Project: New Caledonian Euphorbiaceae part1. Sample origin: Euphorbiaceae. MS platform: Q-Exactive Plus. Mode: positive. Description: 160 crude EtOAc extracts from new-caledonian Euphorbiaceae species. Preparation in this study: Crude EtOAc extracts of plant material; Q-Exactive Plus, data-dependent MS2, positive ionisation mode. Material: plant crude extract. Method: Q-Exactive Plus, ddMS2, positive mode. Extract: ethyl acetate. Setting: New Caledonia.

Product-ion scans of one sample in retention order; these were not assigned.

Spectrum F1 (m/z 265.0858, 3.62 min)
**over 70%** 205.0645
**30 to 70%** 233.0593
**10 to 30%** 237.0906
**up to 10%** 55.9350, 95.0857, 206.0681, 222.0672, 234.0629

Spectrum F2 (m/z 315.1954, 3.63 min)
**over 70%** 163.0751
**10 to 30%** 121.1011, 135.0802, 165.1270, 189.0900, 203.1067, 297.1839
**up to 10%** 67.0546, 81.0702, 83.0859, 95.0856, 109.1013, 123.1167, 135.1167, 147.1169, 165.0910, 177.0904, 213.0912, 215.1055, 217.1205, 227.1062, 315.1973

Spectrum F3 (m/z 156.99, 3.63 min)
**over 70%** 115.9641, 125.0025
**30 to 70%** 106.9921
**10 to 30%** 74.9380, 92.9484, 97.0079, 133.9745
**up to 10%** 53.9397, 72.9377, 73.9379, 78.9975, 88.9527, 90.9480, 105.9553, 110.0714, 113.9637, 114.9665, 116.9719, 126.9553, 133.9501, 144.9655, 151.9605

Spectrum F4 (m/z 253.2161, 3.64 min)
**over 70%** 69.0704, 81.0703, 83.0859, 95.0858
**30 to 70%** 55.0549, 67.0547, 93.0702, 97.1014, 109.1013, 121.1011, 133.1011, 135.1165
**10 to 30%** 57.0705, 105.0701, 107.0855, 111.0804, 111.1167, 119.0856, 123.1167, 147.1166, 161.1323, 217.1948

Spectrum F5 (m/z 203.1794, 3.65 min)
**over 70%** 147.1166, 203.1793
**30 to 70%** 81.0703, 84.9601, 95.0859, 105.0700, 109.1013, 119.0857, 133.1012, 161.1325
**10 to 30%** 69.0703, 93.0701, 107.0856, 121.1014, 123.1170, 175.1474
**up to 10%** 55.0548, 67.0548, 148.1203, 162.9733, 175.0753, 175.1115

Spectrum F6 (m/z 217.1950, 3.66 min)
**over 70%** 217.1948
**30 to 70%** 81.0703, 95.0858, 109.1013, 119.0856, 121.1012, 133.1011, 135.1167, 147.1166, 161.1322
**10 to 30%** 67.0548, 79.0546, 91.0546, 93.0702, 105.0701, 107.0857, 123.1168, 149.1323, 175.1480
**up to 10%** 57.0706, 69.0704, 97.1015

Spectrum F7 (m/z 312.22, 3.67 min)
**over 70%** 227.1064
**30 to 70%** 293.1961
**10 to 30%** 98.0966, 275.1852, 294.1985
**up to 10%** 77.0855, 81.0700, 88.1119, 92.0632, 107.0863, 120.1022, 123.9444, 276.1869, 277.1857, 295.1975

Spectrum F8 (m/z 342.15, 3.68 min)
**over 70%** 307.1351
**30 to 70%** 305.1181, 325.1461
**10 to 30%** 55.9350, 72.9376, 90.9482, 128.9633, 151.9767, 189.0050, 303.1034, 306.1376, 323.1299, 324.1488
**up to 10%** 71.9300, 89.9399, 129.9709, 131.9868, 146.9727, 201.0413, 237.0569, 257.1001, 259.0638

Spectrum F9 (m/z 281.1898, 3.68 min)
**over 70%** 211.1116, 225.1273, 281.1895
**30 to 70%** 95.0858, 173.0958, 197.0957, 199.1118, 239.1425
**10 to 30%** 55.0550, 83.0858, 97.1016, 107.0857, 109.1014, 121.1011, 133.1010, 147.0805, 161.0957, 163.1115, 185.0956, 187.1116, 197.1325, 238.1348

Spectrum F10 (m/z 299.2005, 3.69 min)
**over 70%** 147.0804, 199.1116, 211.1115
**30 to 70%** 173.0956, 187.1114, 201.1278, 213.1278, 225.1274, 281.1891, 299.1999
**10 to 30%** 57.0705, 69.0705, 81.0703, 83.0860, 85.0652, 159.0804, 161.0961, 184.0883, 185.0964, 197.0961, 215.1434, 239.1428

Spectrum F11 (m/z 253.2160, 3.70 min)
**over 70%** 69.0704, 81.0703, 83.0859, 95.0858
**30 to 70%** 55.0549, 67.0548, 93.0701, 97.1014, 107.0858, 109.1013, 121.1012, 135.1167
**10 to 30%** 57.0706, 79.0547, 97.0652, 105.0701, 119.0857, 123.1166, 133.1010, 147.1168, 161.1321, 217.1950

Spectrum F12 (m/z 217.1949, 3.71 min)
**over 70%** 133.1013, 217.1949
**30 to 70%** 81.0704, 91.0546, 93.0703, 95.0860, 105.0704, 107.0859, 109.1014, 119.0856, 121.1018, 135.1171, 147.1171, 157.0108, 161.1323, 175.1486
**10 to 30%** 83.0859, 123.1173, 149.1327, 159.1165, 161.0966
**up to 10%** 189.1639

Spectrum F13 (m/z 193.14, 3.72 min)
**over 70%** 119.0492
**10 to 30%** 120.0525, 193.1416
**up to 10%** 72.0449, 91.0545, 100.0760, 109.0650

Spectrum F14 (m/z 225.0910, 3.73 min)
**over 70%** 197.0961
**30 to 70%** 225.0909
**10 to 30%** 141.0698, 169.1011, 179.0854, 198.0995
**up to 10%** 55.0186, 67.0548, 91.0546, 105.0338, 115.0543, 119.0491, 129.0699, 154.0778, 155.0855, 165.0696, 166.0777, 167.0855, 178.0776, 180.0888, 181.1012, 182.0724

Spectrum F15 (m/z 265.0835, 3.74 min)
**over 70%** 265.0830
**10 to 30%** 64.9275, 64.9311, 220.9891
**up to 10%** 57.9787, 81.0704, 135.1177, 172.0703, 203.9372, 208.9903

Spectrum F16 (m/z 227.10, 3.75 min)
**over 70%** 198.0995
**10 to 30%** 142.0733, 180.0889, 197.0962, 199.1025
**up to 10%** 55.0185, 91.0546, 92.0579, 105.0338, 106.0369, 141.0699, 155.0811, 156.0890, 167.0841, 168.0889, 169.1022, 170.1046, 179.0816, 181.0918, 182.1050, 183.0760, 227.0968

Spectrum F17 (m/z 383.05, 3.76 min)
**over 70%** 225.0910
**30 to 70%** 197.0962, 264.9794, 299.0589, 317.0695, 328.0029
**10 to 30%** 211.0277, 220.9894, 226.0939, 235.9765, 253.9869
**up to 10%** 193.0176, 198.0997, 236.9849, 254.9943, 260.9872, 281.0484, 297.0214, 300.0633, 318.0737, 329.0069, 335.0809

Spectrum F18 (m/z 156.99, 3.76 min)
**over 70%** 115.9643
**30 to 70%** 74.9381, 106.9922, 125.0027
**10 to 30%** 92.9485, 97.0080, 133.9747
**up to 10%** 53.9398, 72.9377, 73.9381, 78.9975, 90.9481, 110.0713, 113.9638, 114.9662, 116.9620, 116.9730, 126.9554, 131.9744, 133.9501, 144.9662, 151.9606

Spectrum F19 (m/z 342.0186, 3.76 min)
**over 70%** 220.9895
**30 to 70%** 225.0908, 238.9999, 264.9792, 328.0029
**10 to 30%** 55.9351, 197.0959, 208.9901, 211.0053, 235.9762, 236.9845, 253.9861, 297.0207
**up to 10%** 182.0022, 192.9949, 227.0008, 254.9939, 269.0261, 272.0124, 286.0282, 298.0266, 318.0187

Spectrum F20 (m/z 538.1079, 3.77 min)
**over 70%** 313.0157
**10 to 30%** 225.0911, 297.0207, 298.0294, 328.0025
**up to 10%** 105.0342, 197.0960, 273.0223, 283.0046, 310.9980, 314.0182, 318.0182, 329.0077, 331.0263, 461.0687

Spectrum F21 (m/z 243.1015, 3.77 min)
**over 70%** 181.1012
**30 to 70%** 91.0547, 105.0336, 141.0698, 165.0702, 166.0776, 169.1011, 197.0961, 243.1021
**10 to 30%** 100.0758, 115.0545, 142.1592, 147.0442, 165.0545, 179.0854, 182.0532
**up to 10%** 67.0551, 95.0496, 153.0699, 181.0499, 182.1048, 225.0913

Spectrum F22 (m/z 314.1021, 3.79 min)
**over 70%** 284.0551
**30 to 70%** 299.0786, 314.1020
**up to 10%** 218.8680, 285.0580, 300.0818

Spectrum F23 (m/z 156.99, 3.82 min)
**over 70%** 115.9641
**30 to 70%** 74.9380, 106.9921, 125.0025
**10 to 30%** 92.9483, 97.0078, 133.9745
**up to 10%** 53.9397, 72.9376, 73.9382, 78.9974, 88.9528, 90.9478, 105.9551, 110.0715, 113.9636, 114.9656, 126.9554, 132.9763, 133.9501, 144.9657, 151.9606

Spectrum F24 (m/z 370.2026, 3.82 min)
**over 70%** 106.0653
**10 to 30%** 58.0658, 370.2021
**up to 10%** 72.0812, 107.0688, 119.0607, 195.0913, 313.1439

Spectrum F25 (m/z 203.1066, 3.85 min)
**over 70%** 203.1063
**10 to 30%** 175.1114, 188.0830
**up to 10%** 69.0340, 84.9602, 95.0857, 105.0699, 107.0492, 107.0855, 109.1011, 119.0855, 123.0440, 133.1010, 142.0774, 147.0805, 147.1166, 157.1009, 160.0881, 161.0959, 174.0675, 175.0753, 185.0958

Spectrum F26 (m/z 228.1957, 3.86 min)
**over 70%** 95.0858
**30 to 70%** 67.0547, 81.0704, 83.0859, 109.1014
**10 to 30%** 55.0549, 69.0704, 97.1015, 119.0855, 133.1012, 175.1480
**up to 10%** 71.0496, 91.0546, 93.0703, 97.0651, 107.0854, 111.0805, 121.1011, 123.1169, 147.1168, 210.1852, 212.0654

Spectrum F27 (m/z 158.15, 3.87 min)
**over 70%** 158.1538
**30 to 70%** 55.9351, 102.0916, 106.9921, 125.0025, 128.9507
**10 to 30%** 57.0705, 78.9975, 97.0079, 117.9596, 135.9452, 146.9612
**up to 10%** 72.9376, 73.9454, 76.9334, 88.9688, 90.9480, 107.9506, 114.9717, 117.9350, 125.9609, 153.9558

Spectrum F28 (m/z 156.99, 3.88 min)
**over 70%** 115.9641
**30 to 70%** 74.9380, 102.0916, 106.9921, 125.0025
**10 to 30%** 57.0705, 78.9975, 97.0078, 133.9744
**up to 10%** 53.9397, 63.9419, 72.9376, 73.9381, 92.9484, 110.0714, 113.9638, 114.9657, 116.9726, 126.9555, 132.9761, 133.9503, 144.9657

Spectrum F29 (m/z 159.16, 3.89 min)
**over 70%** 55.9351, 102.0916, 128.9507
**30 to 70%** 117.9596, 135.9452, 146.9612, 159.1572
**10 to 30%** 57.0705, 72.9376, 76.9334, 88.9688, 90.9480, 107.9506, 114.9716, 125.9610, 153.9558
**up to 10%** 89.9402, 103.0948, 106.9921, 113.9638, 125.0025, 135.9696

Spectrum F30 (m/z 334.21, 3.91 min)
**over 70%** 267.1741, 300.2081
**30 to 70%** 301.2115
**10 to 30%** 111.0806, 160.0883, 163.0753, 173.0960, 188.1195, 197.0960, 214.1350, 268.1776, 285.1844
**up to 10%** 187.1112, 189.1237, 190.1346, 198.0995, 201.1271, 211.1107, 212.1189, 213.1260, 282.1975, 286.1879

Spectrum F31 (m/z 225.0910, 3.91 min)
**over 70%** 197.0958
**30 to 70%** 225.0908
**10 to 30%** 141.0696, 179.0854
**up to 10%** 79.0549, 91.0549, 105.0341, 119.0496, 129.0704, 154.0774, 155.0854, 155.9746, 156.9741, 165.0557, 167.0854, 169.1009, 177.9559, 178.0775, 182.0732, 192.9115, 198.0988, 220.9061

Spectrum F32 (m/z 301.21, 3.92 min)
**over 70%** 197.0960, 267.1740
**30 to 70%** 173.0959, 268.1776
**10 to 30%** 111.0806, 160.0882, 174.1012, 185.0960, 187.1113, 188.1193, 198.0992, 199.1117, 200.1183, 201.1272, 211.1113, 212.1179, 213.1271, 214.1342, 239.1424, 285.1843
**up to 10%** 161.0956, 225.1274

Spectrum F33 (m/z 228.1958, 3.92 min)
**over 70%** 95.0858
**30 to 70%** 67.0548, 81.0703, 83.0859, 109.1014
**10 to 30%** 55.0549, 69.0705, 93.0702, 97.1015, 119.0858, 133.1009, 175.1478
**up to 10%** 65.9766, 85.0653, 91.0546, 97.0651, 107.0858, 111.0808, 123.1171, 147.1169, 149.1327, 210.1853

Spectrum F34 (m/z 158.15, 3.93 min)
**over 70%** 106.9921, 125.0025, 128.9507, 158.1537
**30 to 70%** 55.9351, 102.0915, 135.9452
**10 to 30%** 57.0705, 72.9376, 78.9975, 88.9688, 90.9481, 97.0079, 107.9505, 114.9716, 117.9596, 146.9611, 153.9557
**up to 10%** 73.9454, 76.9334, 117.9348, 125.9610

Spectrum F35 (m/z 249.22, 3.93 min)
**over 70%** 249.2211
**up to 10%** 51.9406, 64.9475, 93.9752, 95.0859, 185.9277, 189.1637, 203.8810, 203.9377, 208.9440, 225.9949, 226.9293, 226.9543

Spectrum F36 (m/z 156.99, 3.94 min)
**over 70%** 115.9641
**30 to 70%** 74.9380, 106.9921, 125.0025
**10 to 30%** 97.0078, 133.9745
**up to 10%** 53.9397, 57.0705, 72.9376, 73.9380, 78.9974, 88.9526, 92.9484, 102.0915, 110.0714, 113.9638, 114.9654, 116.9726, 126.9553, 131.9742, 133.9501, 144.9662

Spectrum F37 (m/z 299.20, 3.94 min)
**over 70%** 197.0961, 267.1739
**30 to 70%** 147.0801, 173.0956, 199.1114, 211.1118, 299.2007
**10 to 30%** 81.0703, 95.0857, 109.1014, 111.0806, 161.0959, 185.0958, 187.1113, 188.1194, 201.1274, 213.1275, 214.1344, 225.1275, 239.1421, 241.1579, 281.1889

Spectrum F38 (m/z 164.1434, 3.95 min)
**over 70%** 164.1430
**30 to 70%** 113.9638
**10 to 30%** 72.9376, 131.9740
**up to 10%** 55.9351, 90.9480, 93.0702, 95.0492, 95.0856, 99.9485, 100.0246, 105.9348, 107.0855, 115.9426, 118.9426, 121.1008, 123.0440, 131.0489, 135.0800, 135.1040, 135.9447, 140.9717

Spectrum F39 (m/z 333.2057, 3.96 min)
**over 70%** 300.2077
**30 to 70%** 267.1744
**10 to 30%** 188.1193, 197.0957, 285.1839
**up to 10%** 107.0851, 111.0812, 160.0886, 173.0963, 185.0960, 187.1095, 189.1241, 201.1255, 213.1271, 214.1344, 241.8197, 251.1737, 268.1760, 282.1960, 286.8547, 301.2122, 333.2031

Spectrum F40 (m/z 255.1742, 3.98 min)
**over 70%** 199.1116
**30 to 70%** 213.1271, 255.1740
**10 to 30%** 69.0705, 83.0860, 171.0804, 173.0961, 184.0884, 185.0961, 200.1160
**up to 10%** 55.0549, 57.0707, 72.0813, 147.0803, 171.1165, 187.1114, 198.1039, 212.1195, 214.1312, 226.1349, 227.1426, 240.1503

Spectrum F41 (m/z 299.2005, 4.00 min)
**over 70%** 147.0803, 199.1117, 211.1117
**30 to 70%** 173.0958, 187.1115, 201.1274, 213.1269, 225.1271, 281.1890
**10 to 30%** 57.0705, 83.0859, 85.0654, 98.9758, 158.9966, 161.0960, 184.0881, 185.0955, 197.0961, 200.1154, 239.1428, 255.1741, 299.1996

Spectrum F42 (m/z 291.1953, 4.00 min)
**over 70%** 81.0703, 119.0856, 135.0803
**30 to 70%** 55.0549, 67.0548, 79.0546, 93.0702, 95.0858, 97.1015, 105.0701, 107.0858, 109.0650, 117.0700, 121.0650, 125.0963, 131.0855, 145.1012, 147.0804
**10 to 30%** 91.0546, 143.0857, 161.0963, 273.1841

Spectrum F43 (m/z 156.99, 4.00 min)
**over 70%** 115.9641
**30 to 70%** 74.9380, 106.9921, 125.0025
**10 to 30%** 92.9483, 97.0078, 133.9745
**up to 10%** 53.9397, 72.9376, 73.9381, 78.9974, 86.9735, 90.9480, 102.0917, 110.0717, 113.9638, 114.9650, 116.9616, 116.9725, 126.9553, 133.9501, 144.9661

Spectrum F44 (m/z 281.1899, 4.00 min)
**over 70%** 211.1116, 225.1270, 281.1896
**30 to 70%** 95.0858, 173.0959, 197.0957, 199.1115, 239.1426
**10 to 30%** 55.0549, 69.0705, 83.0858, 109.1013, 147.0803, 161.0958, 185.0958, 187.1114, 197.1325, 210.1040, 212.1158, 226.1317, 238.1344, 266.1667

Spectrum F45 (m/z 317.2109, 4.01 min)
**over 70%** 147.0803
**30 to 70%** 64.0752
**10 to 30%** 149.0961
**up to 10%** 81.0701, 83.0859, 109.1012, 119.0858, 121.1013, 123.1169, 161.0953, 163.1106, 173.0956, 174.0616, 187.1114, 189.1269, 195.1167, 199.1096, 201.1291, 211.1120, 216.8209, 317.2067

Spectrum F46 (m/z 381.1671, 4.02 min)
**over 70%** 159.0416
**10 to 30%** 160.0450, 381.1655
**up to 10%** 93.0697, 216.7923, 295.7377, 304.0084

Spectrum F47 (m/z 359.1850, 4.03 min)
**over 70%** 137.0597, 151.0752
**30 to 70%** 152.0831
**10 to 30%** 109.0652, 121.0649, 133.0647, 138.0677, 177.0905
**up to 10%** 106.0417, 121.0996, 123.0439, 131.0490, 136.0526, 153.0861, 163.0756, 165.0910, 189.0912, 203.1070, 245.8652, 326.1517, 350.8485, 352.9641

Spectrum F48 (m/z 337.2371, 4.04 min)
**over 70%** 69.0704, 135.0803
**30 to 70%** 81.0702, 93.0701, 95.0858, 107.0855, 109.1015, 119.0857, 121.1013, 149.0958, 159.1166, 171.1168, 201.1272, 337.2365
**10 to 30%** 55.0548, 83.0860, 105.0701, 133.1010, 145.1010, 157.1008, 185.1322, 219.1374

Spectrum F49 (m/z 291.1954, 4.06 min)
**over 70%** 135.0803
**30 to 70%** 55.0549, 57.0341, 79.0547, 81.0703, 91.0545, 93.0701, 95.0859, 97.1013, 107.0860, 109.0650, 117.0701, 119.0858, 131.0854, 145.1009, 147.0805, 273.1848
**10 to 30%** 67.0547, 121.0646, 121.1012, 149.0958, 217.1587

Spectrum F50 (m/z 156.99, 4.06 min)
**over 70%** 115.9642
**30 to 70%** 74.9381, 106.9922, 125.0026
**10 to 30%** 92.9484, 97.0079, 133.9746
**up to 10%** 53.9398, 72.9377, 73.9381, 78.9974, 88.9527, 90.9480, 102.0916, 110.0715, 113.9639, 114.9653, 116.9718, 126.9555, 133.9504, 144.9658, 151.9603

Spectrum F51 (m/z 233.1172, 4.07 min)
**over 70%** 171.0802, 201.0906, 203.1064
**30 to 70%** 143.0853, 174.0674, 175.0751, 186.0675, 188.0827, 189.0905
**10 to 30%** 128.0620, 129.0697, 137.0593, 141.0695, 145.1009, 151.0750, 157.0646, 169.0647, 170.0717, 172.0857, 173.0956, 187.0742
**up to 10%** 131.0490

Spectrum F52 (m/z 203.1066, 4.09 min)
**over 70%** 203.1064
**10 to 30%** 107.0493, 147.1167, 157.1008, 174.0674, 175.0759, 175.1115, 188.0829
**up to 10%** 69.0341, 79.0545, 84.9602, 97.0649, 105.0699, 107.0855, 119.0855, 123.0441, 133.1009, 142.0776, 160.0877, 161.0961, 171.0800, 185.0960

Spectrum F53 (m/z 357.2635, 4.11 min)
**over 70%** 95.0858
**30 to 70%** 81.0703
**10 to 30%** 69.0705, 93.0703, 105.0702, 107.0858, 109.1014, 119.0858, 121.1012, 133.1012, 145.1010, 147.1168, 149.1327, 159.1167, 161.1321, 173.1326, 175.1478, 191.1425, 201.1640, 231.2108, 257.2260, 275.2366

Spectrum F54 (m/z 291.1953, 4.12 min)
**over 70%** 81.0703, 119.0856, 147.0804
**30 to 70%** 55.0549, 67.0548, 69.0704, 79.0547, 83.0860, 91.0546, 93.0703, 95.0859, 97.1016, 105.0702, 107.0858, 117.0700, 121.1013, 125.0960, 131.0854, 135.0805, 145.1010
**10 to 30%** 109.1014, 273.1844

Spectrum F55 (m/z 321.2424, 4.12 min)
**over 70%** 95.0858
**30 to 70%** 64.0323, 69.0705, 81.0703, 93.0703, 105.0703, 107.0858, 109.1013, 119.0855, 121.1013, 133.1011, 145.1008
**10 to 30%** 131.0856, 135.1169, 147.1164, 149.1324, 159.1163, 161.1319, 173.1325, 201.1637, 257.2266, 275.2358

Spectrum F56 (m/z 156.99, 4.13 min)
**over 70%** 115.9642
**30 to 70%** 106.9921, 125.0025
**10 to 30%** 74.9380, 97.0079, 133.9745
**up to 10%** 53.9398, 64.0315, 72.9377, 73.9382, 78.9975, 92.9484, 102.0915, 110.0715, 113.9636, 114.9650, 116.9724, 126.9554, 133.9501, 144.9660, 151.9605, 156.9907

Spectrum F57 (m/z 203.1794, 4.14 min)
**over 70%** 203.1792
**30 to 70%** 95.0858, 107.0856, 109.1013, 147.1166
**10 to 30%** 81.0703, 84.9600, 93.0702, 105.0702, 119.0857, 121.1012, 133.1012, 161.1323
**up to 10%** 67.0546, 69.0703, 91.0544, 123.1164, 135.1169, 145.1012, 148.1201, 175.1477, 180.9843

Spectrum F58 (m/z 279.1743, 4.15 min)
**over 70%** 211.1116, 223.1113, 261.1634
**30 to 70%** 149.0231, 195.1165, 219.1164, 221.1320, 235.1481, 237.1271, 279.1740
**10 to 30%** 81.0702, 193.1011, 218.1087, 220.1238, 221.0962, 224.1146, 231.1165, 236.1199, 237.1629, 246.1397, 251.1426
**up to 10%** 95.0858

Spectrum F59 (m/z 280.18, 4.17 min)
**over 70%** 211.1116, 223.1115
**30 to 70%** 195.1167, 219.1162, 221.1319, 235.1477, 237.1270, 261.1632
**10 to 30%** 212.1149, 218.1087, 220.1219, 221.0969, 222.1359, 224.1149, 231.1165, 236.1190, 236.1520, 237.1627, 238.1303, 246.1400, 251.1435, 262.1665

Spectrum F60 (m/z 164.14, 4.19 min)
**over 70%** 113.9638, 164.1431
**10 to 30%** 72.9376, 131.9741
**up to 10%** 55.9351, 65.0717, 71.9297, 90.9481, 93.0700, 99.9480, 100.0244, 107.0857, 115.9430, 117.0696, 119.0854, 123.0435, 123.9545, 133.9534, 135.0805, 140.9721, 147.0799, 149.0596
